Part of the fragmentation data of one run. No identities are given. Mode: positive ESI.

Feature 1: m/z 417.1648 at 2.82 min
153.009:78
159.005:107
211.112:109
219.082:64
229.017:93
237.019:72
253.087:72
415.149:86
415.186:66
417.168:1000

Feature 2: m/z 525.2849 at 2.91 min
86.066:101
120.054:124
133.077:72
166.068:82
203.086:94
235.087:105
265.091:112
303.003:94
523.242:162
525.287:1000

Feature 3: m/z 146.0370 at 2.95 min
90.017:94
91.024:1000
92.026:74
117.032:387
118.039:573
121.992:49

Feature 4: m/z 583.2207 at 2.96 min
155.010:115
197.134:356
227.147:113
373.176:1000
374.181:185
391.189:455
403.189:277
419.182:284
447.179:669
448.182:159

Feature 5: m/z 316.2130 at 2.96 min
72.049:310
86.067:131
93.039:100
109.037:88
109.074:94
143.095:428
146.094:543
158.096:1000
159.099:123
270.188:100

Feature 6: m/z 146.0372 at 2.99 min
91.025:1000
92.028:63
117.031:444
118.038:711
119.044:76
146.038:56

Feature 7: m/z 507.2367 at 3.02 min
175.037:19
197.135:16
327.168:48
328.171:13
333.072:28
399.194:17
489.227:105
490.229:22
505.224:36
507.238:1000

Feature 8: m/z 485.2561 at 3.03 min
83.055:191
99.015:439
117.028:184
159.005:185
229.053:247
245.051:614
257.053:159
275.062:1000
483.252:278
483.284:224

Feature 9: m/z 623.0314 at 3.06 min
393.964:218
413.971:117
415.968:118
455.983:186
475.990:195
477.985:371
540.004:914
541.006:120
558.014:320
623.032:1000

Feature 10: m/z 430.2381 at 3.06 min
99.015:55
102.064:61
115.013:77
123.091:140
159.043:275
176.072:35
216.107:1000
217.110:136
242.124:56
430.238:95

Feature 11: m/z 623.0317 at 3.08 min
331.945:112
393.964:214
413.971:141
415.967:129
455.983:188
475.990:200
477.985:326
540.004:942
558.016:315
623.032:1000

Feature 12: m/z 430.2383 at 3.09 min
107.058:67
115.012:164
123.090:172
159.043:430
177.076:97
216.106:1000
217.111:209
427.220:95
428.234:88
430.241:202

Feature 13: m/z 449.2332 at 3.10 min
120.055:71
158.093:70
187.093:80
287.043:595
288.044:145
303.039:729
304.040:120
327.164:95
429.206:178
447.215:1000

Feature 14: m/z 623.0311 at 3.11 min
331.944:109
393.964:255
413.972:137
415.967:116
455.983:185
475.990:244
477.985:389
540.004:1000
558.015:289
623.032:974

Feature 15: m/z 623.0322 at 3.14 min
331.944:130
393.964:205
413.970:144
415.968:131
455.982:193
475.990:190
477.985:384
540.005:942
558.016:321
623.032:1000

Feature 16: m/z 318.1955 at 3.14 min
198.108:37
300.185:1000
301.187:185
318.196:111

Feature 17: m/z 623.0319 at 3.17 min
331.944:134
393.964:242
413.971:147
415.967:128
455.983:199
475.990:209
477.986:425
540.004:920
558.016:277
623.031:1000

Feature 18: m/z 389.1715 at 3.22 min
86.065:118
107.058:103
120.054:97
159.005:1000
159.096:102
163.088:143
179.120:570
214.999:614
225.132:282
253.128:611

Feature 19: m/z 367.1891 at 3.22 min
81.039:801
83.054:683
91.009:479
95.057:839
100.996:237
119.008:1000
137.108:960
147.006:235
155.121:841
365.185:262

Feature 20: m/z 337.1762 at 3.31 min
69.036:119
81.038:793
83.054:443
85.035:239
95.056:982
97.071:155
99.052:207
137.109:1000
155.121:789
156.123:108

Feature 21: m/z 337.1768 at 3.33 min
79.023:117
81.039:961
83.055:477
85.034:179
95.056:1000
97.072:204
99.050:137
137.108:840
155.121:555
156.124:114

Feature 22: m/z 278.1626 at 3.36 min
91.025:91
103.026:147
105.042:105
118.041:83
119.047:394
120.054:393
130.040:217
214.143:329
232.154:1000
233.155:91

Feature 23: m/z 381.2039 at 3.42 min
83.056:198
95.056:183
100.996:195
105.027:153
107.059:166
115.012:290
133.025:1000
161.023:591
379.168:262
379.199:173

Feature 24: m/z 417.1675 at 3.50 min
121.076:110
123.055:94
133.075:111
149.111:95
175.092:75
229.016:178
415.159:88
415.206:112
415.269:88
417.167:1000

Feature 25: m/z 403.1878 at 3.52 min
95.054:13
159.005:113
197.133:23
229.016:318
230.019:17
285.154:15
315.166:21
357.180:59
401.172:108
403.187:1000

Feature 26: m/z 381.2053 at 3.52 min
81.039:552
83.055:329
95.056:602
97.071:134
100.995:151
119.008:100
137.109:1000
147.006:152
155.121:462
157.137:128

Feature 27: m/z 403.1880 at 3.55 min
109.075:19
149.073:20
159.005:101
197.131:25
229.016:324
230.020:22
285.154:28
357.181:40
401.171:176
403.188:1000

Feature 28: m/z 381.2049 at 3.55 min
81.039:833
83.055:348
95.057:797
97.072:116
100.995:158
119.008:140
137.108:1000
138.112:127
147.007:285
155.121:287

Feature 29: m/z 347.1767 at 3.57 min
145.078:113
159.059:319
161.038:262
171.060:111
187.092:99
201.073:1000
213.074:177
219.086:121
227.091:325
329.165:245

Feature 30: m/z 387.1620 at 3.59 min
107.059:143
128.993:234
149.001:226
199.005:332
211.112:1000
212.119:163
281.122:167
371.175:179
385.139:459
385.221:146

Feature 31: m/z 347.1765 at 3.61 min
145.078:139
159.058:262
159.097:132
161.038:235
187.092:140
201.073:1000
227.090:343
261.131:125
265.144:135
283.155:201

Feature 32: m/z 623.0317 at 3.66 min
331.945:99
393.965:187
413.972:133
415.968:112
455.984:167
475.992:200
477.986:338
540.005:894
558.016:320
623.032:1000

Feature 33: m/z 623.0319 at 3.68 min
331.945:108
393.963:187
413.970:136
415.967:128
455.983:171
475.990:206
477.986:365
540.004:899
558.015:279
623.032:1000

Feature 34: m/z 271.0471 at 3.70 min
119.024:53
145.005:17
152.997:135
153.999:18
225.039:18
243.050:20
252.254:16
268.250:22
269.255:22
271.047:1000

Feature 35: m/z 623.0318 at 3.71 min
331.944:147
393.964:247
413.971:165
415.967:145
455.983:217
475.991:206
477.987:379
540.004:985
558.014:321
623.032:1000

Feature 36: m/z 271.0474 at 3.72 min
81.039:14
119.022:52
145.005:17
152.996:148
153.999:13
155.065:15
171.062:15
185.044:13
269.253:30
271.048:1000

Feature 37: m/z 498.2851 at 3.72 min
119.060:154
125.997:1000
127.002:125
157.079:191
159.098:130
173.111:166
201.146:133
337.242:290
355.257:211
498.278:129

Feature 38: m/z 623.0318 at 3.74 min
393.964:185
413.972:124
415.967:114
455.984:159
475.990:183
477.985:338
540.004:895
541.006:99
558.016:259
623.032:1000

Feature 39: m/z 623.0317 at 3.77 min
331.945:94
393.965:179
413.970:138
415.966:101
455.982:150
475.989:172
477.986:348
540.004:893
558.015:267
623.031:1000

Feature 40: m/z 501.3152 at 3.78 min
119.059:171
133.077:220
145.079:150
149.109:202
175.055:169
175.128:153
187.128:223
499.263:225
499.300:370
501.316:1000

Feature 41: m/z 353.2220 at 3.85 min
107.058:95
123.056:69
159.094:85
163.093:84
189.108:62
287.186:87
320.210:68
351.168:89
351.205:131
353.221:1000

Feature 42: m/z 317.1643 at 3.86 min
145.041:149
145.079:146
147.058:167
157.043:143
171.059:322
189.072:1000
209.113:144
227.128:153
269.175:163
317.162:246

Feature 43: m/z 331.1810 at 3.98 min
145.042:152
159.059:251
171.060:183
203.089:1000
204.092:107
215.090:142
229.107:89
267.161:102
313.169:131
331.181:244

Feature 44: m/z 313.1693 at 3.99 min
131.061:140
145.042:79
157.079:89
159.059:1000
160.062:104
185.077:208
211.094:95
252.136:153
267.162:73
313.170:312

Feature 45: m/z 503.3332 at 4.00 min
147.094:108
187.130:104
189.145:121
449.302:105
455.315:125
467.307:144
483.307:245
485.324:144
501.315:1000
503.332:656

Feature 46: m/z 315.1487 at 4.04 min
145.042:47
157.042:76
159.059:43
171.060:82
187.056:1000
188.060:97
199.058:148
213.074:186
269.139:43
315.148:41

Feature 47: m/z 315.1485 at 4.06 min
149.073:122
157.043:84
159.059:64
171.060:81
187.056:1000
188.060:103
197.114:63
199.058:179
213.074:231
271.192:66

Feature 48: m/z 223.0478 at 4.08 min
91.026:85
109.000:185
169.019:81
190.983:881
191.982:92
207.015:744
208.017:161
208.995:1000
209.991:114
210.993:105

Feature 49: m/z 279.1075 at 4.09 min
173.031:105
201.028:1000
202.033:117
219.040:726
220.044:82

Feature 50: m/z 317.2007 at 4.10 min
147.094:244
149.073:724
155.063:253
175.093:350
187.057:1000
197.114:273
211.130:249
253.180:426
271.191:353
317.199:744

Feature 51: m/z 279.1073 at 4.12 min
173.031:108
183.016:53
201.029:1000
202.032:99
219.041:738
220.044:94

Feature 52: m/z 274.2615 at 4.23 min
70.034:18
88.045:70
95.057:16
102.063:62
106.059:89
212.219:20
230.235:46
256.250:236
257.257:51
274.261:1000

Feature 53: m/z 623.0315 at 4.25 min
331.945:107
393.964:196
413.971:126
415.966:143
455.984:173
475.990:197
477.985:359
540.004:961
558.016:273
623.032:1000

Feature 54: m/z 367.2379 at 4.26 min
135.096:21
147.059:51
159.096:34
161.077:24
167.085:40
205.040:22
227.128:29
365.196:39
365.228:38
367.239:1000

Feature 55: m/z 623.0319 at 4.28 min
331.944:128
393.964:232
413.971:146
415.968:154
455.984:195
475.991:257
477.985:387
540.005:917
558.016:349
623.032:1000

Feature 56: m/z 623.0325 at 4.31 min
331.945:113
393.964:219
413.971:157
415.967:136
455.983:211
475.990:218
477.986:360
540.004:944
558.015:314
623.032:1000

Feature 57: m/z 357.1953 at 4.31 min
147.094:39
156.069:35
159.094:48
197.113:40
211.134:81
253.182:156
254.184:45
337.170:35
355.177:38
357.195:1000

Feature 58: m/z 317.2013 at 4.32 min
121.075:115
131.062:106
149.074:1000
163.091:138
189.109:100
197.114:103
211.130:96
253.181:115
271.192:146
317.201:160

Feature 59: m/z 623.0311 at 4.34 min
331.944:116
393.964:214
413.971:130
415.967:116
455.983:182
475.990:209
477.986:351
540.004:972
558.016:277
623.032:1000

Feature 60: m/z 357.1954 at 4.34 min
147.091:32
155.028:43
155.063:74
159.096:52
211.129:32
253.182:128
329.023:39
344.047:40
355.173:33
357.195:1000

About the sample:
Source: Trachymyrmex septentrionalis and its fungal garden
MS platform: impact HD
Extract: dichloromethane:methanol 2:1
Material: fungus garden
Latitude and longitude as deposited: 34.59 N, 78.45 W
Dataset: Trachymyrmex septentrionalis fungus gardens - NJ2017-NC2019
